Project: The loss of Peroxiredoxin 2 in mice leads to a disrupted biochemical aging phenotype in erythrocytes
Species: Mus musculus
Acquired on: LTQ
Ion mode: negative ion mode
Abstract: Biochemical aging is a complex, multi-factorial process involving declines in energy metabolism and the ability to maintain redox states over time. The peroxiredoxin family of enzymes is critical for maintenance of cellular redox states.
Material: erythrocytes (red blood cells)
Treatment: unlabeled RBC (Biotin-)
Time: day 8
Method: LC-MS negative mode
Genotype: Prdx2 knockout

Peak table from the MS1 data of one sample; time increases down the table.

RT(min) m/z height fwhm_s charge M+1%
4.95 266.5 4.5e3 3 - -
4.95 311.5 3.1e3 1 - -
4.95 378.3 2.6e3 1 - -
4.95 476.5 2.5e3 2 - -
4.95 504.5 2.4e3 5 - -
4.95 423.3 1.9e3 3 - -
4.95 521.3 1.6e3 2 - -
4.95 368.2 1.6e3 3 - -
4.95 289.1 1.5e3 5 - -
4.95 920.3 1.3e3 2 - -
4.95 359.5 1.2e3 3 - -
4.95 422.2 1.2e3 5 - -
4.95 374.1 3.8e3 6 - -
4.95 263.0 2.4e3 4 - -
4.95 306.1 1.8e3 4 - -
4.95 375.0 1.7e3 4 - -
4.95 551.8 1.3e3 3 - -
4.95 620.5 1.1e3 6 - -
4.96 373.6 2.9e3 2 - -
4.96 464.7 2.0e3 2 - -
4.96 666.2 1.6e3 5 - -
4.96 667.2 1.2e3 1 - -
4.96 288.1 1.1e3 4 - -
4.97 556.0 9.5e3 2 1 46
4.97 311.1 9.0e3 2 - -
4.97 360.2 4.6e3 1 - -
4.97 372.2 1.9e3 8 - -
4.97 607.0 1.9e3 3 - -
4.97 479.5 1.3e3 3 - -
4.97 474.3 1.2e3 5 - -
4.97 452.9 1.2e3 3 - -
4.97 709.1 1.2e3 7 - -
4.97 358.0 1.2e3 2 - -
4.98 404.7 1.7e3 3 - -
4.98 375.4 1.3e3 3 - -
4.98 866.1 1.2e3 3 - -
4.98 471.4 1.0e3 3 - -
4.98 379.4 1.0e3 3 - -
4.98 480.2 2.2e3 2 1 33
4.98 366.3 1.5e3 2 - -
4.98 395.6 1.4e3 4 - -
4.99 456.3 4.4e3 2 1 23
4.99 524.2 1.7e3 3 - -
4.99 390.8 1.5e3 4 - -
4.99 478.3 1.2e3 4 - -
4.99 397.4 1.1e3 9 - -
4.99 421.1 1.1e3 2 - -
4.99 290.3 1.0e3 2 - -
5.00 250.3 9.9e3 2 - -
5.00 230.0 3.2e3 14 - -
5.00 526.1 2.4e3 4 - -
5.00 394.4 1.4e3 4 - -
5.00 416.5 1.3e3 2 - -
5.00 414.5 1.2e3 3 - -
5.00 652.9 4.9e3 3 1 28
5.00 302.2 2.0e3 4 - -
5.01 339.3 1.0e4 2 - -
5.01 327.2 5.2e3 2 - -
5.01 226.2 3.3e3 4 - -
5.01 631.2 2.5e3 2 1 49
5.01 718.4 2.1e3 3 - -
5.01 350.7 1.4e3 6 - -
5.01 490.2 1.1e3 2 - -
5.02 338.4 2.0e3 3 - -
5.02 405.7 1.4e3 5 - -
5.02 425.2 1.2e3 6 - -
5.03 266.4 8.2e3 2 - -
5.03 312.5 4.3e3 8 - -
5.03 265.3 3.3e3 2 - -
5.03 286.5 2.6e3 6 - -
5.03 224.2 1.5e3 14 - -
5.03 670.3 1.4e3 8 - -
5.03 325.2 3.9e3 4 - -
5.03 373.6 2.3e3 4 - -
5.03 512.4 1.5e3 3 - -
5.03 387.6 1.4e3 5 - -
5.03 376.6 1.3e3 5 - -
5.03 795.2 1.3e3 3 - -
5.03 350.2 1.2e3 5 - -
5.03 426.3 1.1e3 3 - -
5.04 287.1 2.1e3 4 - -
5.04 252.0 1.9e3 4 - -
5.04 370.0 1.7e3 4 - -
5.04 859.1 1.1e3 2 - -
5.05 526.4 2.0e3 3 - -
5.05 442.6 1.2e3 6 - -
5.05 777.0 1.1e3 2 - -
5.05 509.5 1.0e3 5 - -
5.06 261.2 6.5e3 2 - -
5.06 403.1 2.9e3 3 - -
5.06 282.3 2.6e3 9 - -
5.06 369.2 1.9e3 7 - -
5.06 371.0 1.8e3 6 - -
5.06 497.4 1.8e3 1 - -
5.06 436.7 1.5e3 7 - -
5.06 309.2 1.5e3 5 - -
5.06 388.6 1.5e3 4 - -
5.06 633.0 1.2e3 4 - -
5.06 546.4 1.1e3 8 - -
5.06 491.1 1.1e3 7 - -
5.06 730.2 1.1e3 2 - -
5.06 407.3 7.9e3 2 1 24
5.06 221.2 6.0e3 2 - -
5.06 212.2 5.3e3 4 - -
5.06 375.6 1.8e3 4 - -
5.06 498.7 1.8e3 3 - -
5.06 859.6 1.5e3 4 - -
5.06 488.5 1.4e3 4 - -
5.06 482.3 1.3e3 3 - -
5.06 476.7 1.3e3 4 - -
5.06 321.4 1.3e3 5 - -
5.06 393.9 1.2e3 8 - -
5.06 575.0 1.1e3 5 - -
5.06 559.3 1.1e3 3 - -
5.07 414.0 4.9e3 2 - -
5.07 359.1 4.0e3 4 - -
5.07 579.3 2.5e3 4 - -
5.07 400.7 2.4e3 4 - -
5.07 600.3 1.6e3 3 - -
5.07 384.9 1.5e3 6 - -
5.07 715.4 1.4e3 4 - -
5.07 435.1 1.4e3 3 - -
5.07 510.3 1.4e3 3 - -
5.07 607.4 1.2e3 2 - -
5.07 542.3 1.2e3 4 - -
5.07 520.0 1.0e3 10 - -
5.08 267.2 8.5e3 2 - -
5.08 311.3 8.0e3 2 - -
5.08 449.1 5.0e3 1 1 33
5.08 647.9 4.7e3 3 1 53
5.08 239.1 4.7e3 2 - -
5.08 111.2 4.4e3 6 - -
5.08 268.4 4.2e3 3 - -
5.08 544.2 2.4e3 4 - -
5.08 684.2 2.2e3 4 - -
5.08 379.5 1.9e3 3 - -
5.08 635.2 1.3e3 4 - -
5.08 634.1 1.2e3 5 - -
5.08 260.3 1.1e3 8 - -
5.08 862.4 1.0e3 3 - -
5.09 312.2 3.3e3 5 - -
5.09 364.3 2.3e3 10 - -
5.09 502.4 1.6e3 4 - -
5.09 110.2 1.4e3 8 - -
5.09 714.0 1.2e3 4 - -
5.09 507.0 1.2e3 4 - -
5.09 558.2 1.2e3 4 - -
5.09 861.4 1.1e3 3 - -
5.09 266.4 1.0e4 3 - -
5.09 417.1 2.6e3 8 - -
5.09 218.2 2.4e3 4 - -
5.09 415.1 2.4e3 3 - -
5.09 816.4 1.4e3 4 - -
5.09 555.8 1.3e3 4 - -
5.09 776.7 1.2e3 4 - -
5.09 881.9 1.2e3 3 - -
5.09 619.9 1.2e3 3 - -
5.09 275.9 1.0e3 5 - -
5.09 717.4 1.0e3 5 - -
5.10 273.9 1.2e4 2 - -
5.10 358.1 2.5e3 4 - -
5.10 840.2 2.4e3 3 - -
5.10 677.4 1.6e3 2 - -
5.10 410.4 1.3e3 11 - -
5.10 749.7 1.1e3 4 - -
5.11 316.3 1.2e4 4 - -
5.11 206.4 1.1e4 2 - -
5.11 377.0 5.5e3 5 - -
5.11 348.6 5.3e3 2 - -
5.11 418.2 5.3e3 3 - -
5.11 424.3 4.3e3 2 - -
5.11 375.1 3.9e3 5 1 39
5.11 314.3 2.8e3 7 - -
5.11 698.1 2.6e3 2 1 72
5.11 588.5 1.8e3 2 - -
5.11 439.0 1.8e3 3 - -
5.11 905.3 1.3e3 2 - -
5.11 466.2 1.3e3 4 - -
5.11 472.1 1.3e3 4 - -
5.11 501.8 1.2e3 2 - -
5.11 459.1 1.2e3 4 - -
5.11 886.5 1.1e3 4 - -
5.11 508.0 1.0e3 3 - -
5.12 334.9 1.4e4 2 - -
5.12 122.4 1.1e4 7 - -
5.12 119.1 9.1e3 20 - -
5.12 344.2 5.8e3 2 - -
5.12 336.3 3.0e3 3 - -
5.12 795.2 3.0e3 2 - -
5.12 118.2 2.6e3 18 - -
5.12 729.2 2.5e3 2 - -
5.12 441.4 2.3e3 3 - -
5.12 553.4 1.8e3 3 - -
5.12 423.4 1.5e3 4 - -
5.12 361.0 1.3e3 4 - -
5.12 643.5 1.1e3 3 - -
5.12 622.0 1.0e3 5 - -
5.12 244.2 2.5e3 6 - -
5.12 142.5 1.7e3 4 - -
5.12 381.1 1.4e3 3 - -
5.12 613.8 1.3e3 3 - -
5.12 683.9 1.2e3 3 - -
5.12 350.2 1.2e3 3 - -
5.12 877.4 1.2e3 6 - -
5.12 430.0 1.1e3 3 - -
5.12 555.3 1.1e3 4 - -
5.12 676.6 1.1e3 4 - -
5.13 353.3 9.6e3 2 1 34
5.13 418.9 3.8e3 4 - -
5.13 836.5 3.0e3 2 - -
5.13 396.2 2.0e3 3 - -
5.13 140.4 2.0e3 4 - -
5.13 324.2 1.6e3 4 - -
5.13 727.9 1.4e3 3 - -
5.13 652.8 1.2e3 4 - -
5.13 617.6 1.1e3 4 - -
5.14 383.3 3.4e3 2 - -
5.14 517.1 2.9e3 3 - -
5.14 869.3 2.8e3 3 - -
5.14 252.3 2.5e3 4 - -
5.14 834.6 2.5e3 3 - -
5.14 156.2 2.0e3 8 - -
5.14 302.2 1.7e3 7 - -
5.14 234.2 1.4e3 7 - -
5.14 415.5 1.4e3 10 - -
5.14 461.2 1.2e3 9 - -
5.14 596.3 1.1e3 5 - -
5.14 106.0 1.3e4 3 - -
5.14 310.3 1.1e4 3 - -
5.14 263.3 6.2e3 2 - -
5.14 790.9 5.2e3 3 - -
5.14 712.1 5.0e3 4 1 62
5.14 344.3 3.6e3 7 - -
5.14 733.6 2.5e3 5 - -
5.14 540.3 1.6e3 3 - -
5.14 583.3 1.3e3 4 - -
5.14 361.4 1.3e3 8 - -
5.14 349.3 1.2e3 4 - -
5.14 564.8 1.1e3 6 - -
5.14 543.0 1.1e3 4 - -
5.15 375.9 1.1e4 2 - -
5.15 370.7 1.0e4 2 - -
5.15 391.1 4.4e3 4 - -
5.15 765.4 2.7e3 3 - -
5.15 501.3 2.2e3 2 - -
5.15 569.5 1.5e3 4 - -
5.16 325.2 1.3e4 2 - -
5.16 390.1 4.6e3 3 - -
5.17 146.1 4.4e3 93 - -
5.17 411.4 2.1e3 10 - -
5.17 324.4 2.0e3 4 - -
5.17 830.4 1.7e3 8 - -
5.17 449.3 1.7e3 4 - -
5.17 885.3 1.4e3 4 - -
5.17 265.3 6.3e3 2 - -
5.17 291.2 5.8e3 5 - -
5.17 748.3 5.2e3 4 1 62
5.17 861.4 3.7e3 4 - -
5.17 312.4 3.6e3 7 - -
5.17 656.2 3.2e3 2 - -
5.17 426.3 2.6e3 3 - -
5.17 142.1 1.8e3 9 - -
5.18 290.2 7.3e3 1 - -
5.18 763.1 6.7e3 8 - -
5.18 794.3 5.3e3 8 - -
5.18 778.1 2.2e3 3 - -
5.18 864.1 2.2e3 6 - -
5.18 204.2 2.0e3 9 - -
5.18 419.4 1.7e3 4 - -
5.18 910.0 1.7e3 3 - -
5.18 308.3 1.5e3 8 - -
5.18 493.3 1.5e3 8 - -
5.18 758.3 1.2e3 4 - -
5.18 450.2 1.1e3 5 - -
5.19 355.3 7.0e3 4 - -
5.19 793.4 4.5e3 4 - -
5.19 288.2 3.8e3 3 - -
5.19 756.3 2.7e3 3 - -
5.19 338.2 1.9e3 2 - -
5.19 477.5 1.5e3 3 - -
5.19 577.4 1.4e3 5 - -
5.19 660.3 1.3e3 6 - -
5.20 305.2 6.9e3 3 - -
5.20 584.1 5.5e3 4 - -
5.20 872.3 4.9e3 7 - -
5.20 416.1 4.2e3 3 - -
5.20 430.2 2.3e3 8 - -
5.20 100.2 2.0e3 20 - -
5.20 698.5 2.0e3 3 - -
5.20 560.3 1.8e3 5 - -
5.20 810.2 1.6e3 7 - -
5.20 497.5 1.5e3 4 - -
5.20 463.6 1.4e4 2 - -
5.20 223.3 6.0e3 3 - -
5.20 870.2 5.4e3 3 1 49
5.20 740.3 4.9e3 2 1 53
5.20 457.3 3.2e3 4 - -
5.20 824.2 3.0e3 7 - -
5.20 306.2 2.9e3 3 - -
5.20 128.2 2.4e3 15 - -
5.20 512.7 1.8e3 3 - -
5.20 838.2 1.7e3 4 - -
5.21 398.4 9.1e3 3 - -
5.21 770.2 7.3e3 2 - -
5.21 221.3 5.6e3 2 - -
5.21 463.0 4.1e3 3 - -
5.21 240.3 2.7e3 5 - -
5.21 400.2 2.6e3 3 - -
5.21 640.3 2.2e3 3 - -
5.21 889.2 2.1e3 9 1 71
5.21 580.3 2.0e3 5 - -
5.21 224.2 1.9e3 11 - -
5.21 907.2 1.7e3 3 - -
5.21 883.3 1.5e3 5 - -
5.21 679.0 1.4e3 4 - -
5.21 542.4 1.0e3 3 - -
5.22 808.1 6.1e3 7 - -
5.22 424.6 5.7e3 2 - -
5.22 776.7 5.4e3 3 - -
5.22 111.2 5.0e3 2 - -
5.22 385.3 4.9e3 4 - -
5.22 264.2 4.6e3 3 - -
5.22 425.5 4.6e3 5 - -
5.22 220.3 4.5e3 3 - -
5.22 790.5 4.3e3 7 - -
5.22 384.4 4.0e3 3 - -
5.22 863.2 3.9e3 5 - -
5.22 623.0 3.0e3 4 1 55
5.22 423.3 2.6e3 4 - -
5.22 203.1 2.5e3 19 - -
5.22 471.3 2.4e3 3 - -
5.22 627.4 2.3e3 3 - -
5.22 529.2 2.0e3 3 - -
5.22 421.0 1.9e3 4 - -
5.22 438.1 1.6e3 4 - -
5.22 491.0 1.5e3 4 - -
5.22 722.3 1.4e3 3 - -
5.22 659.8 1.3e3 3 - -
5.22 905.9 1.3e3 6 - -
5.22 635.3 1.2e3 6 - -
5.22 852.4 1.2e3 8 - -
5.23 367.3 9.6e3 2 - -
5.23 828.2 6.3e3 2 - -
5.23 480.0 5.5e3 4 - -
5.23 804.6 4.5e3 5 - -
5.23 406.5 4.4e3 4 - -
5.23 393.2 3.3e3 3 - -
5.23 796.2 2.0e3 3 - -
5.23 388.3 1.9e3 4 - -
5.23 678.5 1.7e3 4 - -
5.23 506.9 1.6e3 3 - -
5.23 428.1 1.5e3 2 - -
5.23 541.4 1.1e3 4 - -
5.23 122.4 8.9e3 6 - -
5.23 359.2 7.7e3 2 1 28
5.23 320.5 6.4e3 4 - -
5.23 716.5 4.1e3 6 - -
5.23 373.3 4.1e3 7 - -
5.23 309.2 3.5e3 4 - -
5.23 807.2 3.1e3 4 - -
5.23 365.2 2.4e3 8 - -
5.23 662.4 2.4e3 3 - -
5.23 738.4 2.0e3 3 - -
5.23 768.5 1.7e3 6 - -
5.23 651.1 1.6e3 3 - -
5.23 110.1 1.5e3 3 - -
5.24 569.0 1.3e4 2 - -
5.24 644.3 1.0e4 5 - -
5.24 525.2 8.8e3 2 - -
5.24 295.3 8.8e3 5 - -
5.24 235.2 8.3e3 3 - -
5.24 321.5 5.7e3 2 - -
5.24 369.5 4.4e3 4 - -
5.24 886.2 3.3e3 7 - -
5.24 154.2 2.8e3 4 - -
5.24 470.3 2.6e3 3 - -
5.24 434.1 2.4e3 5 - -
5.24 882.9 2.0e3 3 - -
5.24 504.2 1.2e3 6 - -
5.25 760.3 1.1e4 3 1 56
5.25 262.1 9.8e3 2 - -
5.25 827.2 8.4e3 1 - -
5.25 289.1 7.7e3 3 - -
5.25 473.2 6.1e3 3 - -
5.25 443.1 4.4e3 3 - -
5.25 334.5 3.5e3 2 - -
5.25 783.9 3.4e3 4 - -
5.25 444.7 3.4e3 2 - -
5.25 485.2 2.6e3 4 - -
5.25 483.2 2.5e3 6 - -
5.25 294.3 2.3e3 8 - -
5.25 380.5 2.1e3 2 - -
5.26 455.3 1.1e4 2 - -
5.26 417.2 6.9e3 3 - -
5.26 488.3 6.0e3 3 1 45
5.26 411.4 4.7e3 3 - -
5.26 465.1 4.2e3 6 - -
5.26 754.4 3.9e3 5 1 50
5.26 849.2 3.9e3 6 1 57
5.26 879.4 3.5e3 3 - -
